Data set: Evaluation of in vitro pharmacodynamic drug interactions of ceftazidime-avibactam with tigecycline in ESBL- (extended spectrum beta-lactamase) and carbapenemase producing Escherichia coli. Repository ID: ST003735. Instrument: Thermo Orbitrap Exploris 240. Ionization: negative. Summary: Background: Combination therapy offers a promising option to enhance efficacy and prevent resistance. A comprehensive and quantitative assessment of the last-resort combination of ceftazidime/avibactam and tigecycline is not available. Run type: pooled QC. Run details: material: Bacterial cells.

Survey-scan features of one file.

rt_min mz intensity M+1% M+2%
2.81 192.9900 1.0e5 - -
2.82 115.0038 3.5e5 - -
2.82 220.0090 3.0e5 6 -
2.82 136.8633 2.4e5 - -
2.82 234.9567 7.3e4 - -
2.83 61.0182 2.2e6 - -
2.84 314.2089 2.5e5 18 -
2.84 171.0081 1.7e5 - -
2.85 71.0139 1.7e5 - -
2.85 377.2049 1.2e5 17 -
2.85 136.9915 7.4e4 - -
2.88 106.0412 8.7e5 - -
2.88 65.0146 3.1e5 - -
2.89 101.0245 1.4e5 - -
2.90 110.9759 3.7e5 - -
2.93 146.9661 8.7e5 - -
2.94 65.0146 2.7e5 - -
2.95 132.8680 7.9e5 - -
2.95 167.8369 3.5e5 - -
2.95 129.0195 2.2e5 - -
2.95 136.8634 1.8e5 - -
2.97 194.9060 1.7e5 - -
2.97 172.0981 1.5e5 11 -
2.97 170.8335 1.3e5 - -
2.98 167.8369 3.9e5 - -
2.98 171.8321 1.3e5 - -
2.98 190.0373 1.3e5 - -
2.98 168.8364 8.9e4 - -
2.99 141.0171 1.3e6 - -
3.00 229.1559 7.8e5 12 -
3.01 169.8339 3.5e5 - -
3.01 136.8633 1.7e5 - -
3.01 180.9238 1.7e5 - -
3.01 149.0280 1.5e5 - -
3.03 61.0182 2.0e6 - -
3.06 106.0412 1.1e6 - -
3.06 65.0146 3.3e5 - -
3.07 146.9661 1.9e6 - -
3.10 61.0182 2.0e6 - -
3.10 136.8634 1.7e5 - -
3.11 217.8784 1.6e5 - -
3.12 209.9492 1.9e6 - -
3.12 106.0412 1.4e6 - -
3.12 109.0409 1.4e5 - -
3.12 107.0365 8.9e4 - -
3.14 61.0182 2.2e6 - -
3.14 243.8995 9.6e5 - -
3.14 161.9138 2.7e5 - -
3.14 433.8472 1.0e5 - -
3.15 209.9492 2.2e6 12 14
3.15 244.8974 1.9e6 1 2
3.15 245.8950 3.6e5 - -
3.15 162.9401 1.7e5 - -
3.15 248.8938 1.5e5 - -
3.15 159.8871 1.2e5 - -
3.15 221.8007 8.5e4 - -
3.15 225.9268 8.5e4 - -
3.15 63.9927 7.7e4 - -
3.16 304.1153 2.8e5 12 -
3.16 198.9045 2.7e5 - -
3.17 221.8749 3.9e5 - -
3.17 223.8727 2.3e5 - -
3.17 417.8734 9.9e4 - -
3.18 61.0182 2.1e6 - -
3.18 171.0679 1.0e5 - -
3.18 231.9437 8.7e4 - -
3.19 197.8524 7.8e4 - -
3.20 194.8559 1.9e5 - -
3.20 196.8531 1.2e5 - -
3.22 356.1721 3.9e5 - -
3.22 153.0195 2.4e5 10 -
3.23 132.8680 6.9e5 - -
3.23 136.8633 1.7e5 - -
3.25 99.0089 7.7e5 - -
3.25 106.0412 7.4e5 - -
3.26 85.0296 1.5e5 - -
3.27 340.2247 7.3e4 - -
3.30 129.0559 4.0e5 7 -
3.31 167.8369 3.8e5 - -
3.33 106.0412 9.5e5 5 -
3.33 85.0296 1.8e5 - -
3.35 155.0019 4.7e5 - -
3.35 167.8369 4.0e5 - -
3.36 132.8680 6.8e5 - -
3.36 131.0351 5.6e5 5 -
3.37 99.0089 1.3e6 4 -
3.37 136.8633 1.7e5 - -
3.38 213.0383 9.9e4 - -
3.38 170.8335 9.1e4 - -
3.42 141.0171 1.3e6 - -
3.42 162.0423 1.4e5 - -
3.43 156.9910 3.3e5 - -
3.44 167.8369 4.4e5 - -
3.44 275.1039 1.7e5 13 -
3.44 330.2038 1.2e5 20 -
3.44 329.1529 1.0e5 - -
3.45 169.8339 3.9e5 - -
3.45 232.9249 9.6e4 - -
3.45 190.0545 9.3e4 11 -
3.46 171.8320 1.5e5 - -
3.47 167.8369 4.1e5 - -
3.47 116.9287 2.0e5 - -
3.47 136.8633 1.5e5 - -
3.47 158.9393 9.1e4 - -
3.49 73.0296 1.1e6 - -
3.49 106.0412 5.2e5 - -
3.51 208.9348 1.2e5 - -
3.56 172.9581 1.3e5 - -
3.57 65.0146 3.0e5 - -
3.63 136.8634 1.6e5 - -
3.66 73.0296 1.1e6 - -
3.67 106.0412 1.2e6 6 -
3.67 65.0146 3.6e5 - -
3.67 109.0409 1.2e5 - -
3.67 107.0365 8.4e4 - -
3.70 151.0231 7.6e4 - -
3.73 155.0019 4.9e5 - -
3.73 179.0352 1.1e5 - -
3.74 241.1196 1.7e6 11 1
3.74 214.0220 4.8e5 - -
3.74 151.0231 9.5e4 - -
3.75 151.0221 1.0e5 - -
3.76 151.0511 7.2e4 - -
3.78 106.0412 1.1e6 - -
3.79 73.0296 1.1e6 - -
3.79 108.0205 2.2e5 - -
3.79 151.0303 8.7e4 - -
3.80 151.0007 7.5e4 - -
3.80 208.9849 7.5e4 - -
3.82 152.0234 2.2e5 6 -
3.83 61.0182 2.2e6 - -
3.83 147.0664 1.2e5 - -
3.84 325.0418 5.4e5 14 -
3.84 250.9516 2.1e5 - -
3.84 341.0159 2.0e5 15 -
3.84 179.0383 1.2e5 - -
3.84 248.9248 1.1e5 - -
3.84 250.9226 7.3e4 - -
3.85 61.0181 2.1e6 - -
3.85 73.0296 1.1e6 - -
3.85 236.0039 2.6e5 8 -
3.86 65.0146 2.5e5 - -
3.87 61.0182 2.1e6 - -
3.87 186.1138 1.2e5 - -
3.87 348.1604 1.1e5 - -
3.88 170.0920 4.2e5 - -
3.88 151.0231 1.0e5 - -
3.88 196.0114 9.0e4 - -
3.90 106.0412 1.8e6 5 -
3.90 65.0146 4.2e5 - -
3.90 109.0409 1.7e5 - -
3.90 107.0364 1.1e5 - -
3.90 132.0569 9.6e4 - -
3.90 145.0522 8.7e4 - -
3.90 124.0518 8.6e4 - -
3.91 61.0181 2.1e6 - -
3.93 141.0171 1.2e6 - -
3.93 73.0296 1.1e6 - -
3.94 132.8680 5.7e5 - -
3.94 136.8633 1.5e5 - -
3.94 85.0296 1.4e5 - -
3.96 73.0295 1.0e6 - -
3.97 109.0409 1.4e5 - -
3.97 107.0364 1.1e5 - -
3.97 132.0569 9.1e4 - -
3.97 145.0522 9.0e4 - -
3.97 124.0518 7.5e4 - -
3.98 132.8680 5.0e5 - -
4.00 61.0182 2.0e6 - -
4.00 155.0019 4.7e5 - -
4.00 117.0559 1.1e5 9 -
4.02 61.0181 2.1e6 - -
4.02 137.1047 2.8e5 - -
4.02 326.2088 9.5e4 18 -
4.04 85.0296 1.5e5 - -
4.05 316.1880 1.3e5 26 -
4.08 136.8634 1.3e5 - -
4.09 132.8680 5.0e5 - -
4.10 141.0171 1.2e6 - -
4.10 87.0088 8.4e5 - -
4.10 146.9661 7.2e5 - -
4.10 194.9060 2.2e5 - -
4.11 106.0412 6.2e5 - -
4.12 73.0296 9.6e5 - -
4.13 61.0182 2.1e6 - -
4.13 137.1047 3.5e5 - -
4.14 259.1301 7.4e4 - -
4.16 304.9793 8.0e4 - -
4.18 61.0182 2.1e6 - -
4.20 156.9911 3.4e5 - -
4.21 283.0686 2.7e5 12 -
4.24 141.0171 1.2e6 - -
4.24 136.8634 1.3e5 - -
4.25 61.0181 2.1e6 - -
4.25 156.9910 3.3e5 - -
4.26 106.0412 9.5e5 4 -
4.28 132.8680 5.9e5 - -
4.31 61.0181 2.1e6 - -
4.33 106.0412 6.2e5 - -
4.33 65.0146 4.6e5 - -
4.33 134.8948 1.3e5 - -
4.33 169.0888 1.0e5 - -
4.33 236.9530 8.8e4 - -
4.35 61.0181 2.1e6 - -
4.35 141.0171 1.3e6 - -
4.35 133.9919 9.3e4 - -
4.36 303.0503 7.6e4 21 48
4.37 146.9661 6.7e5 - -
4.38 61.0181 2.1e6 - -
4.38 330.0695 2.0e5 11 -
4.38 179.0383 1.0e5 - -
4.39 132.8680 5.9e5 - -
4.39 349.0771 9.7e4 - -
4.41 61.0182 2.1e6 - -
4.42 136.8634 1.5e5 - -
4.44 61.0182 2.2e6 - -
4.44 141.0171 1.3e6 - -
4.47 65.0146 2.5e5 - -
4.47 179.0383 9.7e4 - -
4.51 61.0181 2.1e6 - -
4.51 132.8680 5.9e5 - -
4.52 179.0383 1.0e5 - -
4.54 61.0182 2.1e6 - -
4.54 261.1246 3.8e5 16 -
4.55 146.9661 8.7e5 - -
4.55 241.1196 1.5e5 14 -
4.55 169.0887 1.5e5 - -
4.56 170.8334 3.2e5 - -
4.57 141.0171 1.3e6 - -
4.58 137.1047 1.8e6 - -
4.58 259.0760 1.7e5 - -
4.65 180.9238 1.5e5 - -
4.66 156.9910 3.6e5 - -
4.67 61.0181 2.0e6 - -
4.67 179.0382 8.6e4 - -
4.68 146.9661 1.1e6 - -
4.68 106.0412 1.4e5 - -
4.71 61.0181 2.1e6 - -
4.71 136.8634 1.8e5 - -
4.73 73.0295 6.9e5 - -
4.73 170.8334 5.2e5 5 50
4.73 168.8364 3.3e5 - -
4.73 174.8294 8.7e4 - -
4.74 223.7985 1.1e5 - -
4.75 136.8633 1.9e5 - -
4.76 141.0170 1.5e6 - -
4.76 150.0422 2.0e5 - -
4.76 170.0869 7.7e4 - -
4.78 170.0878 7.8e4 - -
4.79 65.0146 2.6e5 - -
4.79 115.0402 2.6e5 - -
4.79 106.0412 2.0e5 - -
4.80 164.0719 1.3e6 - -
4.80 73.0295 8.4e5 - -
4.80 130.0875 6.1e5 - -
4.80 136.8633 1.8e5 - -
4.82 61.0181 2.2e6 - -
4.84 136.1013 1.5e5 - -
4.85 103.0402 1.1e5 - -
4.86 150.0423 1.4e6 - -
4.86 73.0295 8.6e5 4 -
4.86 142.0204 7.9e4 - -
4.87 343.1235 1.5e5 - -
4.88 170.0871 2.9e5 - -
4.88 170.0855 9.6e4 - -
4.89 134.8663 2.6e5 - -
4.89 222.0443 1.0e5 - -
4.89 359.0976 9.0e4 - -
4.90 61.0181 2.2e6 - -
4.90 241.1194 8.9e4 - -
4.90 151.0456 7.8e4 - -
4.91 130.0875 7.2e5 - -
4.92 132.8680 8.8e5 - -
4.92 376.1534 2.2e5 - -
4.92 136.8634 2.1e5 - -
4.92 355.1880 1.1e5 - -
4.92 423.1818 8.4e4 - -
4.92 72.0091 7.4e4 - -
4.93 123.9022 2.0e5 - -
4.93 268.2364 8.0e4 - -
4.93 181.0481 7.4e4 - -
4.94 312.1037 1.5e5 13 -
4.94 344.0575 1.4e5 - -
4.94 346.0543 9.1e4 - -
4.94 373.1272 7.8e4 - -
4.95 169.0887 1.8e6 - -
4.95 153.0654 1.6e6 3 -
4.95 252.0950 6.2e5 7 -
4.95 363.1734 5.7e5 - -
4.95 255.0695 4.5e5 5 -
4.95 379.1474 3.7e5 9 9
4.95 171.0891 2.0e5 - -
4.95 147.0453 1.8e5 10 -
4.95 357.1532 1.2e5 15 -
4.95 271.0434 1.0e5 - -
4.95 461.1504 8.8e4 - -
4.96 171.0953 1.5e6 2 -
4.96 268.0689 2.6e5 - -
4.96 307.9536 1.2e5 - -
4.96 357.1754 8.8e4 - -
4.96 346.0272 7.2e4 - -
4.98 267.2331 2.8e5 - -
4.98 305.9558 2.2e5 - -
4.98 228.0506 9.9e4 - -
4.98 445.1764 8.3e4 - -
4.98 72.0092 8.0e4 - -
4.99 170.1234 1.7e5 - -
5.01 227.1039 6.9e5 10 -
5.01 132.8680 6.6e5 - -
5.01 290.0995 2.4e5 11 -
5.01 303.9588 1.9e5 - -
5.02 328.0813 1.1e5 - -
5.02 106.0412 8.4e4 - -
5.03 61.0183 2.1e6 - -
5.06 170.8333 7.4e5 - -
5.08 330.1859 1.2e5 - -
5.11 156.9910 4.0e5 - -
5.13 136.1013 5.3e5 - -
5.13 243.0624 3.4e5 11 -
5.14 141.0171 1.6e6 - -
5.14 170.8334 1.2e6 - -
5.14 176.8263 7.7e4 - -
5.16 179.0383 1.0e5 - -
5.16 60.0180 1.0e5 - -
5.16 225.7960 9.7e4 - -
5.17 136.1013 7.4e5 - -
5.17 221.8007 1.6e5 - -
5.18 73.0296 7.2e5 - -
5.18 176.8261 7.7e4 - -
5.19 168.8364 7.5e5 - -
5.20 343.1661 2.1e5 - -
5.20 282.2521 1.8e5 - -
5.20 357.2075 1.1e5 - -
5.20 231.1351 1.0e5 - -
5.20 233.0925 7.3e4 - -
5.21 219.1077 7.7e5 3 -
5.21 235.0817 3.1e5 - -
5.21 297.1984 2.8e5 - -
5.21 279.1163 2.2e5 15 -
5.21 212.0906 2.1e5 - -
5.21 290.1813 1.8e5 - -
5.21 223.7986 1.6e5 - -
5.21 61.9890 1.4e5 - -
5.21 306.1552 9.4e4 - -
5.22 61.0181 2.2e6 - -
5.22 170.8334 1.2e6 5 -
5.22 136.1013 9.4e5 - -
5.22 313.1724 1.6e5 - -
5.23 295.0938 1.6e5 - -
5.23 272.9685 9.6e4 - -
5.24 61.0183 2.1e6 - -
5.24 270.9716 9.1e4 - -
5.25 132.8681 5.7e5 - -
5.25 316.0788 8.3e4 - -
5.25 228.0646 8.2e4 - -
5.25 379.2020 7.4e4 - -
5.27 61.0181 2.1e6 - -
5.27 164.0580 1.1e5 - -
5.29 106.0412 2.4e5 - -
5.30 137.1094 9.4e4 - -
5.31 61.0182 2.2e6 - -
5.35 61.0182 2.1e6 - -
5.35 122.0249 7.5e4 - -
5.38 73.0296 6.1e5 - -
5.40 146.9661 2.0e6 - -
5.40 209.9492 4.8e5 - -
5.40 156.9910 4.8e5 - -
5.41 170.8334 1.8e6 - -
5.41 168.8364 1.2e6 - -
5.41 281.2487 9.2e5 - -
5.41 174.8292 3.5e5 - -
5.41 174.8273 1.7e5 - -
5.44 61.0181 2.1e6 - -
5.44 141.0171 1.7e6 - -
5.45 146.9661 2.2e6 - -
5.46 61.0181 2.0e6 - -
5.46 73.0295 6.2e5 - -
5.46 156.9910 5.0e5 - -
5.46 180.9237 1.2e5 - -
5.46 222.8744 9.1e4 - -
5.46 211.9468 7.8e4 - -
5.47 197.8524 1.3e6 - -
5.47 337.0893 5.9e5 13 3
5.48 274.0934 7.2e5 12 -
5.48 199.8513 2.1e5 - -
5.50 61.0182 2.1e6 - -
5.50 195.8554 1.2e6 - -
5.50 132.8680 5.1e5 - -
5.50 171.8344 9.4e4 - -
5.51 141.0170 1.6e6 - -
5.51 136.8634 1.4e5 - -
5.52 176.8269 1.1e5 - -
5.54 227.1403 4.5e5 - -
5.55 132.8680 5.1e5 - -
5.55 137.1012 7.2e4 - -
5.57 61.0181 2.1e6 - -
5.58 176.8271 9.0e4 - -
5.59 130.0875 2.0e6 - -
5.60 132.8680 5.2e5 - -
5.61 61.0182 2.1e6 - -
